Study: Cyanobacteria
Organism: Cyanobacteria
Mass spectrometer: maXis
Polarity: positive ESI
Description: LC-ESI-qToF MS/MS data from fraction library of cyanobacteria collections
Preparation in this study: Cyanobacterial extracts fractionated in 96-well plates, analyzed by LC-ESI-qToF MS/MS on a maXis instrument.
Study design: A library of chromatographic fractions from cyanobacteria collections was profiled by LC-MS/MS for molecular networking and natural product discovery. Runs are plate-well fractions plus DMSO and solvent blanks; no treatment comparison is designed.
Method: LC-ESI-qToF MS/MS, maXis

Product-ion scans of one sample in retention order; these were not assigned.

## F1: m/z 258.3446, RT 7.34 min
256.2632	999
251.2301	88
248.1521	94
219.1076	96
207.1797	111
195.0990	86
166.1666	82
157.0165	102
154.9069	105
121.9813	80

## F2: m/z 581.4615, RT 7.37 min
554.2825	464
553.2824	939
496.3829	379
495.2778	565
494.2656	681
479.2431	459
435.2478	384
421.2343	989
285.1688	399
273.1779	999

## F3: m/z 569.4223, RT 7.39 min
567.3715	295
567.2958	596
541.2902	333
496.2395	999
481.2297	506
453.2253	532
361.2010	295
339.2018	301
269.1617	301
184.8863	295

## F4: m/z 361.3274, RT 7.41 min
359.2170	114
343.2174	125
286.3119	124
275.1925	140
274.1891	999
235.1297	253
233.1502	164
227.9502	111
226.9550	104
223.1311	114

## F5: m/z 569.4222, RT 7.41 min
541.2803	656
505.0640	484
496.2419	646
481.2252	939
467.2010	585
424.2207	626
423.2207	999
369.0672	464
248.9421	474
226.9468	525

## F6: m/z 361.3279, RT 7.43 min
315.1920	243
306.1807	156
275.1919	199
274.1899	761
273.1821	94
236.1344	84
235.1301	999
233.1486	166
223.1305	121
173.0996	105

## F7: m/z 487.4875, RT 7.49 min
485.2001	750
380.8611	764
376.8141	617
353.2704	647
352.1270	661
248.0956	999
220.9339	735
181.0327	852
173.0512	632
166.0921	837

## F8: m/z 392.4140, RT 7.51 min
375.1469	407
374.3034	999
290.2108	343
266.2091	282
264.1889	331
250.1764	472
238.1740	273
222.1844	380
221.1756	941
178.1209	521

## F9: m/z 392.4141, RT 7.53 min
375.3029	142
374.3028	518
251.1787	101
250.1762	629
238.1737	114
236.1613	188
222.1789	220
221.1756	999
220.1680	238
136.0736	111

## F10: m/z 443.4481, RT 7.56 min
441.2937	813
405.1357	706
380.1389	666
369.2472	733
304.1259	760
301.1909	880
226.9512	999
217.1966	653
191.0651	719
128.9541	666

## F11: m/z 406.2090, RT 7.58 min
404.2432	202
404.1075	999
403.2810	199
371.1368	169
370.1278	195
368.1297	455
365.9094	134
305.6789	134
278.1506	181
107.0875	162

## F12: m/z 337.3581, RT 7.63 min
319.3020	999
306.6956	693
297.0269	706
285.2066	693
270.9767	666
266.2515	693
259.2850	653
198.0839	680
191.8690	680
170.0230	706

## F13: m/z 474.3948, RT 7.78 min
398.1538	963
350.9108	946
331.1339	876
303.2245	824
293.9931	841
267.1745	911
229.0875	841
201.1142	999
166.0895	963
145.0277	806

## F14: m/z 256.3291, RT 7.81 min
233.0405	777
214.0297	943
207.1722	777
196.7951	907
185.0922	833
171.1170	795
147.1174	833
142.1192	814
134.8749	925
123.0781	999

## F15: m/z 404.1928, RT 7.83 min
402.0929	999
388.2393	105
383.2101	110
345.7751	105
337.1022	108
322.9733	108
215.9085	103
199.1664	129
196.0924	103
135.0530	108

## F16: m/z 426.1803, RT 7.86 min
424.1214	219
424.0736	999
423.4525	210
412.2516	228
387.2348	276
377.9698	245
288.9195	368
231.1460	202
177.1108	298
133.1015	267

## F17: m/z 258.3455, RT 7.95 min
256.2611	999
240.2689	147
213.9773	108
207.1770	98
190.0105	119
187.9400	96
182.0862	100
181.0460	98
180.9851	104
147.1271	106

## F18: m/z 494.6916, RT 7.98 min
492.3392	396
453.1358	429
451.3128	388
417.2030	388
288.9198	999
270.3228	388
234.9091	388
226.9511	776
221.9345	380
188.1037	388

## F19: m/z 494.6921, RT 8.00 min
466.7347	449
446.7039	522
442.2365	486
424.8988	651
288.9193	532
242.2843	412
226.9517	999
223.1753	440
200.9647	449
165.1728	568

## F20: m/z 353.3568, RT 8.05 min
351.2476	372
338.3380	372
335.2994	362
295.1440	265
281.2629	454
280.2662	515
277.1562	275
263.2349	999
235.1258	347
149.0011	260

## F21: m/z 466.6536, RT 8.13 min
465.0075	568
435.2176	522
414.0423	545
371.1685	511
351.3426	534
327.7386	590
286.9055	545
280.2980	999
264.9540	511
193.1939	590

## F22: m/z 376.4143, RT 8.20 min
340.6805	999
313.1158	718
253.1066	796
251.0501	827
231.0429	734
219.0508	703
145.9492	859
144.0731	718
141.0917	765
115.0824	749

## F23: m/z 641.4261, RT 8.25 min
639.4100	500
638.3748	460
595.2687	840
554.2390	999
505.2192	785
493.2224	547
430.9144	571
288.9113	468
226.9601	801
158.9771	523

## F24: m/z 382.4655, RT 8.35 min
380.3522	516
380.2485	999
357.1664	539
342.1915	618
340.3830	662
298.9673	539
231.1064	472
219.1009	460
144.9941	573
100.0739	528

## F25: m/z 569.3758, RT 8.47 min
567.3645	449
518.1019	355
507.1904	420
362.9266	514
356.3507	311
294.9351	398
281.9095	340
233.0858	377
226.9492	999
158.9620	333

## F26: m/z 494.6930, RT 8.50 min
425.8917	152
401.2681	162
395.7313	169
362.9221	145
288.9179	999
276.1035	193
271.3130	272
259.1759	169
195.0570	155
158.9846	162

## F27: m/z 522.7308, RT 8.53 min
520.6130	666
478.2519	982
477.8300	684
457.3002	999
451.8702	666
451.4859	929
367.0941	666
327.9048	719
271.3141	666
168.9376	719

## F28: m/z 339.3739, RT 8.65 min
337.2320	674
337.1072	999
298.2315	662
292.3167	637
280.7015	674
272.9415	749
198.8546	599
158.9670	762
123.1133	637
111.1171	674

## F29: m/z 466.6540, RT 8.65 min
444.7250	738
423.2336	999
394.8249	584
339.2886	738
300.1519	738
262.9178	692
262.0442	707
243.9384	707
240.1526	615
208.8076	707

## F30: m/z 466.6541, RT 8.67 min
454.3857	527
423.2409	746
382.8318	549
339.2957	999
300.0726	746
288.9454	527
264.9251	724
243.9446	549
225.0994	527
144.0731	560

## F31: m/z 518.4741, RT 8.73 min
516.3144	377
515.3937	707
515.3547	999
495.3059	377
487.1960	415
419.2944	405
275.2315	462
269.1945	424
184.8865	396
140.0700	547

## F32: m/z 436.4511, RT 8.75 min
431.1973	276
411.9244	281
406.2220	303
377.3124	260
369.7906	313
357.1441	287
288.9386	271
271.2502	473
270.2443	999
189.1640	250

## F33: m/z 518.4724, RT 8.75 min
516.4067	683
515.8626	390
515.3896	999
486.2832	561
475.0549	406
340.2035	406
314.8401	431
232.0725	382
226.9467	374
193.2220	390

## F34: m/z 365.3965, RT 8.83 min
327.1994	267
287.3133	213
286.3075	412
280.9420	252
238.0087	257
226.9511	999
169.1008	349
158.9619	470
154.8995	233
90.9774	209

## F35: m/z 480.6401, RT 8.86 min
479.1098	578
407.2654	710
354.3783	591
288.9300	683
256.2743	999
241.1344	604
189.1066	631
173.0538	565
135.1246	644
117.0697	631

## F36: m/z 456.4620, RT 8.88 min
453.3052	534
426.3316	999
401.2569	657
392.3743	602
336.3280	561
331.8548	589
245.8379	698
242.0373	630
209.1587	766
107.0299	630

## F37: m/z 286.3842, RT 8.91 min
284.2970	999
283.2976	479
268.2973	330
262.1086	471
245.7753	371
243.2583	305
173.0771	371
157.1085	396
137.8908	330

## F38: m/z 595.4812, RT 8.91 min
567.3317	609
567.2912	999
562.8781	335
551.3074	472
549.2832	349
537.9940	356
524.2814	349
449.2309	445
423.2570	431
311.0804	342

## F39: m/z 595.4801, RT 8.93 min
578.3299	235
577.3425	413
567.3165	246
566.2802	246
562.3826	382
551.3051	999
550.2980	340
467.2862	246
295.1865	377
250.1554	251

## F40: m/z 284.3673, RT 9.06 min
266.1023	675
198.2156	619
196.1871	647
185.1111	858
183.0972	689
151.0457	802
146.9630	619
142.1350	914
107.0855	675
102.0933	999

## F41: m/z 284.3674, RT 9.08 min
269.1457	900
243.1313	999
233.0799	835
201.2553	900
192.1338	868
192.0014	835
161.9057	835
113.1356	852
102.0903	835
82.0057	835

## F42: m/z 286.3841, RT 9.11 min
284.2956	999
268.3009	46
263.9514	34
245.1707	32
220.9314	33
202.8136	33
185.1382	34
169.8984	32
159.1177	33
140.0724	32

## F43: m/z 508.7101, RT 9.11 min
507.0832	518
488.5276	518
483.2339	442
464.1934	451
434.7410	442
417.2191	422
381.7311	490
371.1653	442
288.9164	999
251.2740	461

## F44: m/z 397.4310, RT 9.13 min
395.3195	859
379.7468	859
367.6695	899
362.3477	879
340.8161	999
329.2173	859
329.1126	899
296.1938	839
277.0199	879
267.1643	879

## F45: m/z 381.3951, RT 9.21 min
345.1722	377
313.1548	275
292.2932	275
259.1473	311
226.9453	448
186.1386	275
182.0863	281
110.1031	359
109.0987	999
91.0552	263

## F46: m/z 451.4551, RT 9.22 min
431.8338	152
426.2207	152
407.3462	143
385.1755	164
382.3060	266
381.3465	169
381.2966	999
309.1703	156
252.8948	194
184.8974	249

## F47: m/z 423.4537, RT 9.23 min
421.2689	864
407.4581	826
404.2634	845
379.3443	864
376.8913	788
288.9352	999
254.8921	845
238.9457	749
219.0687	883
215.1753	788

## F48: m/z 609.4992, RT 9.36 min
607.1891	470
606.4510	384
591.3262	500
578.3447	405
565.3173	999
550.2944	369
482.2989	405
334.1425	362
309.1994	470
249.1593	369

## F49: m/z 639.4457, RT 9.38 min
621.2672	516
553.2688	411
552.2738	856
551.2626	378
536.2733	458
535.2716	999
507.2706	550
503.2404	541
466.2361	630
421.2424	382

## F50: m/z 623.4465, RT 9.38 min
606.2812	487
605.2688	431
577.2841	540
564.2686	354
546.2577	999
545.2520	669
536.2751	330
535.2660	544
504.2514	604
226.9530	516

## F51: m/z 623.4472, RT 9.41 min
605.2707	999
574.2449	610
573.2490	947
564.2663	614
563.2593	540
546.2556	469
545.2521	957
535.2714	530
504.2148	431
503.2400	727

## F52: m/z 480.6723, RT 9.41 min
478.5445	999
407.2366	616
371.1495	602
319.2397	602
299.3078	589
288.9381	780
288.9145	657
267.1773	671
228.2357	959
172.1699	684

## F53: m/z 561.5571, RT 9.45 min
559.3870	756
556.1485	285
549.3562	280
437.1797	301
333.2031	645
292.9193	280
288.9207	999
226.9543	338
221.1183	285
158.9646	328

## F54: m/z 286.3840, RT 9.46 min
284.3370	822
284.2952	999
284.2263	298
272.1243	322
248.8043	290
221.0255	298
220.9338	564
140.1077	411
113.0679	314
94.0662	298

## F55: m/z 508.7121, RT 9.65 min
505.4754	961
499.8546	867
458.7901	886
457.8487	886
455.0983	980
445.7996	904
439.1742	999
289.9232	886
288.9313	924
158.9544	848

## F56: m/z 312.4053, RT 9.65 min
310.3136	659
275.2741	957
269.2693	914
266.9139	999
258.8555	765

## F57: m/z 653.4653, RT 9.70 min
621.9110	684
567.2991	837
566.2845	999
550.2805	918
549.2861	675
502.2312	630
492.2019	747
466.2348	774
422.2402	792
226.9490	621

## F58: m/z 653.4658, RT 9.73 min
635.2800	645
620.4011	561
594.2784	511
593.2750	757
566.2875	999
551.2769	629
504.2461	606
503.2389	982
422.2542	522
421.2446	601

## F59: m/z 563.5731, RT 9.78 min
561.4059	692
487.8330	174
430.9084	521
424.8988	421
362.9254	999
294.9373	721
254.2856	240
235.1268	264
226.9503	524
188.1036	197

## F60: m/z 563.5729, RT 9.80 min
561.8542	187
561.4058	533
430.9136	427
424.8993	191
362.9234	985
294.9363	346
276.1602	219
226.9500	999
207.1151	183
158.9630	455
